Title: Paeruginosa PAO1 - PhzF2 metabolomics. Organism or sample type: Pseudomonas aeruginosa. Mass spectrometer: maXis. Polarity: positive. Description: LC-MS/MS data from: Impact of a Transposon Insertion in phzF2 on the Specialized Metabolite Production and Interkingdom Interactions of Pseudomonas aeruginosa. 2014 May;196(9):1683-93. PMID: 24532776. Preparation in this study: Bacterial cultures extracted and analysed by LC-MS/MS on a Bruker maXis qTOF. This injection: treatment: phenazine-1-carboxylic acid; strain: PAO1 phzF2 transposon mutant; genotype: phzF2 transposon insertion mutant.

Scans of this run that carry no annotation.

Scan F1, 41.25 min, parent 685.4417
{135.005, 6.3}
{226.948, 9.4}
{264.921, 5.2}
{281.934, 6.3}
{282.265, 5.5}
{317.222, 6.3}
{326.964, 5.8}
{617.503, 11.3}
{619.503, 6.6}
{685.440, 100.0}

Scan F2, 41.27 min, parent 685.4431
{134.999, 7.5}
{158.965, 7.5}
{226.950, 16.0}
{362.938, 5.9}
{519.122, 6.4}
{528.300, 7.2}
{617.525, 7.2}
{618.518, 6.4}
{683.451, 7.5}
{685.436, 100.0}

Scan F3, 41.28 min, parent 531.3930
{155.071, 1.7}
{158.963, 1.8}
{217.117, 1.4}
{226.953, 4.4}
{257.067, 1.4}
{303.066, 1.6}
{394.304, 1.2}
{446.781, 1.4}
{529.664, 1.6}
{531.388, 100.0}

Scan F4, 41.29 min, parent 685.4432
{158.964, 8.6}
{226.950, 8.0}
{245.142, 6.0}
{430.937, 7.5}
{469.334, 5.7}
{573.482, 5.7}
{617.516, 7.5}
{621.517, 6.6}
{628.232, 5.7}
{685.438, 100.0}

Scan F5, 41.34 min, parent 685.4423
{258.899, 5.6}
{270.983, 6.3}
{313.203, 6.3}
{401.930, 5.3}
{465.222, 5.0}
{483.260, 5.3}
{617.510, 12.2}
{619.525, 10.3}
{620.543, 6.3}
{685.433, 100.0}

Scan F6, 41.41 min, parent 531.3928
{141.117, 3.6}
{158.961, 7.9}
{209.058, 3.5}
{226.953, 8.6}
{243.933, 3.6}
{294.143, 3.6}
{342.273, 3.6}
{393.156, 3.3}
{528.288, 3.5}
{531.388, 100.0}

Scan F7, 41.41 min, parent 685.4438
{265.954, 7.3}
{305.240, 6.9}
{333.051, 7.9}
{353.259, 6.9}
{355.067, 6.9}
{481.269, 10.1}
{549.348, 6.9}
{615.756, 6.9}
{617.510, 17.0}
{685.437, 100.0}

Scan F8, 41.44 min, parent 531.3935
{124.921, 4.0}
{129.988, 4.2}
{157.086, 5.5}
{158.967, 8.0}
{226.951, 10.5}
{227.026, 4.0}
{227.959, 4.4}
{299.199, 4.2}
{467.253, 4.2}
{531.388, 100.0}

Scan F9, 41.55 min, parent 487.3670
{150.979, 2.3}
{158.960, 3.0}
{175.150, 1.8}
{421.240, 2.5}
{431.301, 1.9}
{449.245, 1.9}
{469.266, 2.1}
{485.317, 2.2}
{485.356, 3.1}
{487.360, 100.0}

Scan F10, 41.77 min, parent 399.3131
{129.990, 5.4}
{185.071, 5.4}
{265.295, 5.9}
{283.254, 4.6}
{340.348, 5.6}
{379.312, 4.6}
{397.315, 5.1}
{399.307, 100.0}

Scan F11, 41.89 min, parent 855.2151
{184.077, 9.7}
{226.953, 6.6}
{242.928, 6.2}
{355.072, 8.2}
{362.928, 9.2}
{373.098, 5.8}
{423.173, 6.6}
{445.130, 6.2}
{498.900, 6.6}
{855.219, 100.0}

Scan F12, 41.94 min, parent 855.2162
{184.075, 26.0}
{226.952, 15.3}
{355.072, 17.1}
{356.076, 8.2}
{362.932, 10.6}
{371.101, 6.6}
{372.111, 10.6}
{373.102, 11.3}
{446.887, 12.2}
{855.214, 100.0}

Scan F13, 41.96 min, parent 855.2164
{226.951, 12.9}
{242.926, 7.7}
{294.943, 6.0}
{355.072, 7.7}
{373.094, 6.3}
{374.102, 6.0}
{430.917, 5.8}
{431.095, 8.1}
{447.914, 5.6}
{855.207, 100.0}

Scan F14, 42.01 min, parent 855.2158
{226.956, 8.4}
{242.926, 6.6}
{355.070, 9.1}
{371.116, 6.2}
{372.108, 9.5}
{430.097, 6.2}
{430.920, 6.2}
{445.144, 6.6}
{790.541, 6.8}
{855.211, 100.0}

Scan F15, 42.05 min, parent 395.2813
{207.145, 5.5}
{211.133, 14.5}
{287.875, 5.3}
{343.002, 5.5}
{353.364, 4.8}
{355.167, 4.8}
{357.213, 4.8}
{379.314, 6.0}
{393.211, 100.0}
{395.280, 11.0}

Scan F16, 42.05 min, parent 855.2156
{184.075, 10.0}
{226.951, 8.3}
{242.925, 7.1}
{299.072, 7.8}
{355.070, 5.4}
{356.080, 6.2}
{362.927, 10.7}
{372.105, 8.0}
{429.079, 6.2}
{855.211, 100.0}

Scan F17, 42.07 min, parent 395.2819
{156.178, 7.2}
{184.071, 6.2}
{188.112, 5.9}
{211.129, 9.4}
{319.217, 5.9}
{393.212, 100.0}
{393.291, 8.8}
{395.278, 18.4}

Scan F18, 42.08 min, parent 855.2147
{184.074, 14.2}
{223.067, 9.3}
{226.955, 8.1}
{242.933, 10.4}
{355.076, 8.9}
{356.076, 7.8}
{357.070, 6.8}
{371.099, 8.9}
{432.091, 6.6}
{855.211, 100.0}

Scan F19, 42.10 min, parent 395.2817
{125.003, 5.0}
{155.068, 4.8}
{158.964, 5.3}
{211.128, 12.8}
{292.307, 4.8}
{326.162, 5.7}
{329.254, 4.8}
{375.208, 5.7}
{379.186, 4.8}
{393.210, 100.0}

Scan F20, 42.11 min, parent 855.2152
{184.078, 10.9}
{226.950, 14.8}
{242.925, 10.9}
{355.074, 10.3}
{357.070, 10.7}
{359.048, 6.3}
{373.107, 10.3}
{430.073, 6.3}
{430.912, 8.7}
{855.208, 100.0}

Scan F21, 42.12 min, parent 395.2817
{125.000, 5.4}
{139.069, 5.1}
{149.053, 7.0}
{207.138, 5.4}
{211.125, 6.7}
{212.999, 5.6}
{229.145, 6.7}
{279.116, 6.7}
{393.207, 100.0}
{395.277, 25.0}

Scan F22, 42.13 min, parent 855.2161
{184.074, 6.8}
{226.958, 5.0}
{242.920, 6.7}
{355.070, 8.8}
{356.070, 10.6}
{362.936, 10.6}
{363.931, 5.0}
{371.104, 7.8}
{372.099, 5.4}
{855.204, 100.0}

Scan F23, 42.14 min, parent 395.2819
{123.936, 5.2}
{125.001, 5.2}
{184.069, 5.9}
{211.131, 6.6}
{213.157, 5.0}
{229.150, 5.7}
{379.313, 10.6}
{393.212, 100.0}
{393.277, 5.2}
{395.279, 40.4}

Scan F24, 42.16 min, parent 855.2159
{184.075, 10.1}
{226.952, 13.6}
{300.070, 9.6}
{355.067, 9.1}
{371.105, 16.4}
{373.104, 8.9}
{378.903, 11.0}
{430.908, 8.4}
{446.133, 9.1}
{855.207, 100.0}

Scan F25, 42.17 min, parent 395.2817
{116.086, 5.5}
{211.128, 17.7}
{212.132, 5.7}
{379.322, 5.0}
{393.210, 100.0}
{393.303, 3.3}
{395.280, 26.8}

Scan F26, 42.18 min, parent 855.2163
{184.075, 13.5}
{226.953, 12.7}
{299.075, 8.4}
{356.069, 9.1}
{357.072, 8.9}
{362.923, 8.4}
{372.106, 7.7}
{378.904, 15.9}
{499.914, 8.4}
{855.205, 100.0}

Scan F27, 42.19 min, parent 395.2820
{124.992, 5.5}
{211.131, 15.5}
{225.145, 6.7}
{393.213, 100.0}
{393.283, 5.2}
{395.278, 23.6}

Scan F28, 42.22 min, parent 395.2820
{184.073, 9.7}
{211.135, 5.4}
{281.178, 6.9}
{393.213, 100.0}
{393.344, 6.9}
{395.284, 15.5}

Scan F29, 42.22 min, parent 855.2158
{184.074, 14.8}
{226.950, 7.0}
{355.067, 9.5}
{358.068, 8.0}
{362.930, 8.8}
{373.096, 7.6}
{430.089, 7.2}
{430.919, 13.6}
{448.124, 7.8}
{855.208, 100.0}

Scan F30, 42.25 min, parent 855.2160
{184.076, 8.4}
{221.082, 5.2}
{226.952, 5.1}
{355.075, 5.9}
{356.068, 6.8}
{358.065, 5.1}
{362.923, 5.1}
{374.095, 5.1}
{429.089, 4.7}
{855.206, 100.0}

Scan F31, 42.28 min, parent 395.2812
{247.111, 5.5}
{268.174, 7.0}
{379.311, 4.7}
{393.212, 100.0}
{393.302, 10.8}
{395.277, 4.1}

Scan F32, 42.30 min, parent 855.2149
{184.076, 7.0}
{226.957, 10.4}
{242.924, 6.5}
{301.062, 4.8}
{355.067, 4.4}
{358.063, 4.4}
{372.100, 5.5}
{373.098, 6.0}
{446.131, 4.6}
{855.213, 100.0}

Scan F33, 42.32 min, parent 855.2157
{184.076, 11.0}
{223.060, 8.1}
{226.951, 9.6}
{242.925, 12.0}
{310.908, 6.3}
{355.065, 8.1}
{371.108, 11.0}
{372.101, 7.5}
{446.884, 6.7}
{855.207, 100.0}

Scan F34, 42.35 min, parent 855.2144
{158.965, 7.5}
{184.072, 17.0}
{223.068, 13.7}
{226.949, 12.2}
{355.064, 13.9}
{371.100, 10.1}
{429.092, 8.1}
{445.123, 8.1}
{447.114, 7.7}
{855.207, 100.0}

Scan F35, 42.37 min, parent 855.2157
{184.076, 21.1}
{356.066, 6.3}
{357.071, 6.1}
{372.100, 7.0}
{373.101, 7.5}
{378.900, 6.8}
{429.083, 5.7}
{430.915, 9.8}
{790.526, 5.7}
{855.208, 100.0}

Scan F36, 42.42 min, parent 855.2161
{226.951, 19.8}
{242.928, 8.3}
{299.067, 8.8}
{355.070, 11.7}
{371.099, 11.2}
{371.113, 8.5}
{372.104, 8.3}
{378.901, 10.0}
{505.108, 11.5}
{855.212, 100.0}

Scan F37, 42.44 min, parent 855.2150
{184.073, 7.3}
{226.953, 12.8}
{242.926, 7.5}
{355.070, 6.0}
{356.079, 8.6}
{362.923, 6.4}
{371.108, 11.0}
{378.904, 5.9}
{853.177, 6.8}
{855.211, 100.0}

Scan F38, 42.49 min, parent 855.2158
{158.962, 11.1}
{184.072, 24.9}
{226.953, 12.3}
{242.922, 8.3}
{281.067, 9.5}
{356.076, 15.1}
{357.065, 12.3}
{371.102, 11.7}
{515.912, 7.7}
{855.212, 100.0}

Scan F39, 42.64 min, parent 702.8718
{158.965, 13.9}
{226.952, 100.0}
{265.969, 2.5}
{294.936, 15.1}
{362.926, 15.9}
{363.928, 2.9}
{426.326, 2.9}
{430.910, 5.4}
{553.414, 2.5}
{566.876, 3.0}

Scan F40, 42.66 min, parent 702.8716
{158.963, 16.3}
{209.031, 2.9}
{226.952, 100.0}
{227.953, 8.4}
{228.954, 4.3}
{231.102, 3.3}
{294.939, 19.5}
{362.926, 31.3}
{430.914, 10.3}
{659.283, 3.2}

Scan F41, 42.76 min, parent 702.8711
{158.964, 16.9}
{165.090, 2.7}
{226.952, 100.0}
{227.953, 5.9}
{294.940, 21.0}
{296.953, 3.1}
{362.929, 19.2}
{363.925, 4.1}
{430.916, 10.9}
{498.903, 2.8}

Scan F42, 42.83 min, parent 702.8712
{158.963, 18.1}
{226.951, 100.0}
{227.957, 12.9}
{294.938, 21.0}
{295.944, 4.9}
{362.925, 24.5}
{430.913, 5.2}
{569.308, 4.8}
{634.859, 3.4}
{659.280, 3.7}

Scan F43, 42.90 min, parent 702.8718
{106.956, 2.6}
{135.116, 2.9}
{158.963, 16.3}
{226.951, 100.0}
{227.957, 7.7}
{294.939, 10.0}
{362.928, 22.5}
{430.913, 10.4}
{498.902, 4.1}
{660.341, 2.7}

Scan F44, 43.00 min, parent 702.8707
{90.979, 2.9}
{158.965, 10.9}
{159.968, 4.3}
{226.954, 100.0}
{227.962, 3.7}
{228.948, 4.3}
{294.939, 17.6}
{310.243, 2.7}
{362.929, 12.5}
{430.920, 6.3}

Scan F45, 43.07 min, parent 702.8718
{158.965, 18.2}
{198.031, 2.7}
{226.951, 100.0}
{227.959, 6.5}
{253.293, 2.6}
{294.940, 11.4}
{362.929, 27.9}
{430.914, 14.5}
{431.920, 6.0}
{659.277, 3.6}

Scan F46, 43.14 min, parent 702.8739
{140.959, 2.7}
{158.964, 14.3}
{226.953, 100.0}
{227.956, 5.0}
{237.118, 2.9}
{294.944, 19.4}
{295.947, 3.9}
{362.926, 20.0}
{363.927, 4.8}
{430.919, 4.4}

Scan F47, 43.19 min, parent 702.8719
{88.907, 2.7}
{135.005, 2.6}
{158.964, 20.9}
{226.950, 100.0}
{228.958, 4.2}
{294.938, 20.7}
{362.923, 20.9}
{363.931, 3.1}
{430.920, 6.1}
{660.288, 2.7}

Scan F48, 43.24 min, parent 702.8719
{158.963, 16.7}
{159.964, 5.5}
{226.950, 100.0}
{227.956, 6.7}
{228.951, 3.6}
{294.938, 11.8}
{362.923, 15.9}
{430.916, 6.7}
{431.932, 2.1}
{498.886, 3.2}

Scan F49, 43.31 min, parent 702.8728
{158.965, 12.0}
{226.953, 100.0}
{227.956, 5.1}
{228.962, 4.1}
{294.938, 16.5}
{295.938, 4.0}
{327.294, 3.3}
{362.926, 25.0}
{363.925, 3.9}
{430.912, 9.0}

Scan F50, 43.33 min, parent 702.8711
{158.964, 19.4}
{225.072, 3.3}
{226.951, 100.0}
{227.957, 6.4}
{294.938, 18.6}
{362.927, 25.3}
{363.929, 3.4}
{430.918, 10.7}
{498.902, 4.6}
{519.357, 3.7}

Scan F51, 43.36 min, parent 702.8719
{153.120, 2.5}
{158.962, 15.7}
{226.951, 100.0}
{227.954, 7.5}
{228.955, 3.9}
{294.937, 20.0}
{362.925, 19.7}
{363.929, 3.9}
{430.915, 13.4}
{633.448, 5.6}

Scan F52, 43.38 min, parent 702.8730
{158.964, 16.9}
{226.951, 100.0}
{227.952, 4.1}
{279.274, 3.8}
{294.938, 29.7}
{362.924, 31.5}
{363.925, 6.4}
{377.266, 4.4}
{430.912, 6.4}
{566.899, 3.9}

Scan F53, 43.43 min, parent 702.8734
{158.964, 16.7}
{226.951, 100.0}
{227.956, 8.5}
{294.939, 19.0}
{295.954, 4.1}
{362.925, 25.6}
{430.914, 8.5}
{498.902, 4.3}
{633.451, 4.0}
{659.275, 4.3}

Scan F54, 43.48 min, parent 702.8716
{158.963, 10.3}
{226.951, 100.0}
{227.956, 4.0}
{294.936, 15.7}
{295.937, 3.2}
{296.952, 2.4}
{362.925, 18.2}
{430.907, 5.6}
{498.911, 3.1}
{633.466, 2.9}

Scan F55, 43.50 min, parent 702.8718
{158.966, 12.8}
{226.952, 100.0}
{227.955, 8.3}
{228.963, 3.6}
{294.941, 18.2}
{313.190, 2.8}
{362.928, 28.6}
{385.102, 3.3}
{430.919, 12.0}
{699.352, 3.2}

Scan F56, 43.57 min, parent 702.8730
{158.964, 14.6}
{226.950, 100.0}
{227.956, 4.2}
{228.959, 3.1}
{294.940, 16.1}
{295.937, 5.5}
{314.267, 2.5}
{362.928, 21.2}
{408.306, 2.3}
{430.921, 6.3}

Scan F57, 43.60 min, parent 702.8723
{90.974, 4.0}
{158.964, 24.8}
{159.986, 2.3}
{226.951, 100.0}
{227.956, 2.9}
{294.942, 14.9}
{356.926, 2.9}
{362.926, 19.2}
{415.036, 2.6}
{430.916, 9.2}

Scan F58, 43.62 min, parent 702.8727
{158.965, 13.3}
{226.952, 100.0}
{228.954, 4.8}
{294.939, 15.1}
{295.316, 2.5}
{309.149, 2.6}
{355.073, 2.6}
{362.925, 27.1}
{397.277, 2.4}
{430.918, 4.8}

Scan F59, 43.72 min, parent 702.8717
{158.964, 12.7}
{226.954, 100.0}
{227.957, 3.6}
{228.954, 4.9}
{294.941, 22.7}
{362.925, 21.6}
{363.924, 4.9}
{430.917, 9.1}
{431.925, 3.9}
{498.902, 3.8}

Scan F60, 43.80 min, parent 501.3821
{121.018, 1.5}
{141.115, 1.6}
{158.965, 31.2}
{176.975, 1.6}
{200.952, 1.6}
{226.951, 15.4}
{283.261, 1.4}
{437.239, 2.6}
{473.543, 2.0}
{501.377, 100.0}

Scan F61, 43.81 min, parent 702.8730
{134.999, 2.2}
{158.963, 21.9}
{159.966, 3.7}
{226.951, 100.0}
{227.957, 5.3}
{228.960, 3.5}
{294.938, 13.7}
{333.202, 3.2}
{362.928, 19.4}
{430.916, 11.2}

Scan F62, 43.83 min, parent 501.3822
{141.112, 2.5}
{158.965, 38.7}
{159.974, 2.9}
{176.977, 2.0}
{215.059, 1.8}
{226.952, 18.0}
{227.951, 2.3}
{437.227, 3.6}
{493.656, 2.1}
{501.376, 100.0}

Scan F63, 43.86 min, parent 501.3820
{90.977, 2.7}
{149.131, 2.5}
{153.005, 2.0}
{158.965, 38.0}
{226.951, 24.2}
{239.108, 2.1}
{433.213, 2.1}
{437.240, 2.9}
{467.324, 2.0}
{501.377, 100.0}

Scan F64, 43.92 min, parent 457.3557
{155.084, 70.6}
{211.012, 55.9}
{316.158, 58.8}
{327.242, 55.9}
{393.211, 100.0}
{413.258, 52.9}
{439.307, 70.6}
{454.260, 55.9}
{455.341, 67.6}

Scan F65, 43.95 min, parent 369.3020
{125.097, 80.0}
{195.091, 76.0}
{266.292, 76.0}
{283.261, 100.0}
{324.317, 52.0}
{354.332, 76.0}

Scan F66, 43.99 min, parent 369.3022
{282.287, 100.0}
{324.327, 91.7}

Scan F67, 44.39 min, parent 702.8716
{158.965, 20.6}
{226.952, 100.0}
{227.957, 7.5}
{228.953, 3.5}
{294.941, 22.9}
{362.928, 22.5}
{363.928, 3.3}
{430.914, 6.4}
{498.911, 3.5}
{566.888, 4.9}

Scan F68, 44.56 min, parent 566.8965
{158.964, 100.0}
{226.953, 82.3}
{227.959, 11.9}
{228.953, 9.6}
{277.147, 7.1}
{294.949, 10.6}
{311.234, 7.1}
{377.266, 7.7}
{563.352, 7.4}
{564.438, 7.7}

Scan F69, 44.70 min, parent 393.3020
{120.985, 55.3}
{124.988, 65.8}
{149.026, 44.7}
{158.964, 52.6}
{265.067, 50.0}
{281.170, 42.1}
{282.168, 50.0}
{380.307, 55.3}
{391.201, 100.0}
{393.300, 39.5}

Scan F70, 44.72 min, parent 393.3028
{99.081, 80.0}
{281.178, 84.0}
{287.116, 92.0}
{391.188, 100.0}
{393.308, 76.0}

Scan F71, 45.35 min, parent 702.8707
{158.966, 19.9}
{175.024, 3.2}
{226.950, 100.0}
{227.954, 7.7}
{228.956, 4.5}
{294.939, 23.8}
{357.248, 3.2}
{362.924, 19.1}
{373.337, 3.4}
{430.912, 7.7}

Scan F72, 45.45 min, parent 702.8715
{158.964, 33.1}
{226.953, 100.0}
{227.956, 6.4}
{228.956, 5.4}
{294.939, 13.9}
{295.946, 3.6}
{362.927, 20.8}
{363.931, 2.8}
{430.915, 10.9}
{498.905, 6.3}

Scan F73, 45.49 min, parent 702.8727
{158.962, 17.4}
{159.144, 3.4}
{226.950, 100.0}
{227.955, 8.4}
{228.955, 4.8}
{294.937, 25.1}
{295.944, 4.6}
{362.923, 26.5}
{363.928, 6.3}
{430.908, 13.6}

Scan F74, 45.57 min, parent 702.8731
{158.963, 17.6}
{175.145, 2.5}
{226.950, 100.0}
{227.950, 12.8}
{294.938, 25.0}
{313.242, 2.9}
{362.925, 18.6}
{363.935, 2.9}
{430.915, 6.3}
{498.902, 3.4}

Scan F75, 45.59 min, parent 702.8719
{158.965, 16.3}
{226.951, 100.0}
{227.954, 6.5}
{228.954, 3.9}
{294.937, 13.0}
{297.085, 3.1}
{333.211, 3.7}
{362.927, 16.0}
{363.945, 3.9}
{430.909, 4.2}

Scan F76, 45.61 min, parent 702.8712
{158.964, 23.5}
{184.072, 3.2}
{226.951, 100.0}
{294.937, 28.9}
{334.197, 2.9}
{362.927, 28.0}
{363.930, 4.1}
{430.912, 7.9}
{498.906, 2.9}
{635.898, 2.9}

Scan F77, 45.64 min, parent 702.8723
{158.965, 24.5}
{226.951, 100.0}
{227.958, 5.9}
{294.939, 18.2}
{294.988, 3.2}
{362.925, 19.3}
{363.923, 3.6}
{364.936, 2.9}
{430.915, 10.7}
{566.289, 4.2}

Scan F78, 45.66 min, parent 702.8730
{158.965, 11.4}
{159.959, 2.8}
{226.952, 100.0}
{227.955, 4.9}
{228.957, 4.0}
{294.941, 17.9}
{334.211, 4.5}
{362.929, 18.6}
{430.916, 7.7}
{566.888, 2.8}

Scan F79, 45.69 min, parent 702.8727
{158.965, 11.8}
{226.952, 100.0}
{228.961, 4.7}
{294.940, 13.4}
{314.275, 3.1}
{362.868, 2.6}
{362.929, 26.0}
{363.937, 2.5}
{430.916, 4.1}
{498.894, 2.8}

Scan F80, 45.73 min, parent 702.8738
{83.925, 3.3}
{158.964, 23.8}
{226.952, 100.0}
{227.956, 5.2}
{294.940, 19.0}
{362.929, 17.5}
{430.913, 13.4}
{566.910, 3.0}
{633.143, 3.0}
{633.460, 3.1}

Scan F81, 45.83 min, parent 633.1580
{125.134, 2.8}
{158.962, 20.5}
{226.951, 100.0}
{227.964, 4.2}
{228.948, 3.2}
{286.312, 3.6}
{294.938, 9.0}
{362.927, 7.8}
{430.913, 2.6}
{633.149, 83.9}

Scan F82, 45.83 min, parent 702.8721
{116.067, 2.7}
{158.964, 26.6}
{226.770, 3.0}
{226.952, 100.0}
{227.957, 8.0}
{228.956, 5.7}
{294.940, 12.7}
{362.925, 23.8}
{430.915, 5.2}
{498.897, 3.1}

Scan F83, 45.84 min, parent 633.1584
{158.964, 21.3}
{226.950, 100.0}
{227.960, 2.6}
{268.263, 2.4}
{294.938, 15.4}
{301.218, 2.5}
{362.919, 3.6}
{363.924, 3.0}
{630.620, 4.4}
{631.415, 4.6}

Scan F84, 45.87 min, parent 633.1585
{158.964, 24.9}
{226.951, 100.0}
{227.958, 3.2}
{294.940, 12.9}
{300.088, 2.7}
{357.058, 3.9}
{362.928, 6.5}
{430.920, 3.2}
{631.594, 2.8}
{633.151, 62.8}

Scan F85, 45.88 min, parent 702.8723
{158.963, 19.6}
{226.953, 100.0}
{227.956, 4.7}
{228.955, 4.5}
{294.941, 21.8}
{362.928, 26.4}
{407.271, 3.6}
{430.912, 8.0}
{498.902, 4.5}
{633.143, 5.1}

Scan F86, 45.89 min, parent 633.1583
{90.976, 3.8}
{158.965, 23.3}
{224.070, 3.9}
{226.952, 100.0}
{227.953, 5.6}
{294.938, 10.0}
{295.940, 3.6}
{362.928, 7.4}
{631.454, 3.8}
{633.151, 87.2}

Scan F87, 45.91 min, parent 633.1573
{158.964, 41.0}
{161.034, 3.1}
{209.042, 2.8}
{226.951, 100.0}
{227.953, 4.4}
{268.298, 6.4}
{294.939, 9.6}
{358.073, 3.2}
{362.925, 7.1}
{633.149, 95.7}

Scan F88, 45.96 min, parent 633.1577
{158.963, 27.3}
{226.951, 100.0}
{227.954, 6.5}
{268.297, 4.5}
{294.937, 14.1}
{313.183, 2.5}
{357.068, 4.5}
{362.926, 2.5}
{491.738, 2.3}
{631.436, 2.4}

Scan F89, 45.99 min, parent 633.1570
{112.045, 2.3}
{158.964, 16.5}
{167.057, 4.7}
{168.055, 2.3}
{226.951, 100.0}
{227.954, 4.9}
{294.940, 16.4}
{362.926, 8.8}
{430.919, 4.2}
{633.149, 68.9}

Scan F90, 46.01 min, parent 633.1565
{158.965, 26.6}
{226.952, 100.0}
{227.953, 3.7}
{229.964, 3.0}
{268.296, 3.3}
{294.937, 11.3}
{362.927, 5.6}
{373.099, 3.5}
{430.913, 5.7}
{633.149, 70.7}

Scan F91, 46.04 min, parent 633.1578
{90.978, 2.7}
{158.964, 25.1}
{159.967, 5.1}
{212.095, 2.4}
{226.951, 100.0}
{227.956, 6.1}
{294.940, 11.8}
{362.935, 8.2}
{631.444, 3.9}
{633.151, 25.1}

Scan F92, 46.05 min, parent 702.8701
{158.964, 15.0}
{226.953, 100.0}
{227.958, 7.3}
{294.938, 20.9}
{362.927, 16.4}
{391.264, 3.2}
{430.913, 11.7}
{498.898, 3.1}
{633.147, 3.5}
{635.127, 3.2}

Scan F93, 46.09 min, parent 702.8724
{158.966, 11.8}
{226.951, 100.0}
{227.960, 2.8}
{228.961, 3.3}
{243.933, 2.6}
{294.940, 23.1}
{295.925, 3.4}
{362.928, 18.5}
{430.915, 6.2}
{498.911, 2.8}

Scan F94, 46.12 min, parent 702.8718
{158.965, 17.2}
{226.952, 100.0}
{267.241, 3.2}
{294.943, 17.3}
{295.945, 6.6}
{334.213, 3.5}
{362.928, 19.6}
{430.916, 20.6}
{498.907, 3.7}
{565.294, 3.9}

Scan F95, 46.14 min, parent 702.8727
{158.964, 13.2}
{177.117, 3.1}
{226.953, 100.0}
{227.955, 3.7}
{228.956, 3.8}
{294.938, 25.8}
{333.202, 5.2}
{362.927, 18.5}
{430.917, 4.5}
{566.891, 3.5}

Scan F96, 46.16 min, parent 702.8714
{158.964, 14.1}
{158.995, 3.2}
{208.138, 2.6}
{226.952, 100.0}
{294.939, 23.0}
{295.940, 2.4}
{335.212, 2.7}
{362.927, 15.7}
{369.200, 2.5}
{430.914, 7.2}

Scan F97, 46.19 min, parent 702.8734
{158.963, 11.5}
{162.988, 2.5}
{226.951, 100.0}
{227.955, 4.5}
{228.950, 2.4}
{294.937, 19.8}
{362.927, 11.1}
{363.929, 2.9}
{430.917, 7.4}
{474.416, 2.5}

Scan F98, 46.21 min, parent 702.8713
{158.963, 22.8}
{186.122, 2.7}
{226.951, 100.0}
{227.957, 2.2}
{228.957, 3.4}
{294.940, 16.2}
{357.060, 2.3}
{362.925, 29.3}
{430.916, 8.9}
{565.517, 2.3}

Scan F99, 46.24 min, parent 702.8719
{158.965, 24.9}
{174.097, 3.1}
{206.054, 2.7}
{226.951, 100.0}
{227.955, 3.9}
{239.240, 3.1}
{294.936, 8.7}
{362.925, 18.7}
{430.913, 5.6}
{498.887, 3.0}

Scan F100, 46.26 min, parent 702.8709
{60.064, 2.7}
{158.964, 21.9}
{226.951, 100.0}
{227.955, 6.4}
{294.939, 16.6}
{362.926, 28.8}
{430.915, 9.4}
{431.922, 3.6}
{498.911, 2.8}
{503.311, 3.1}
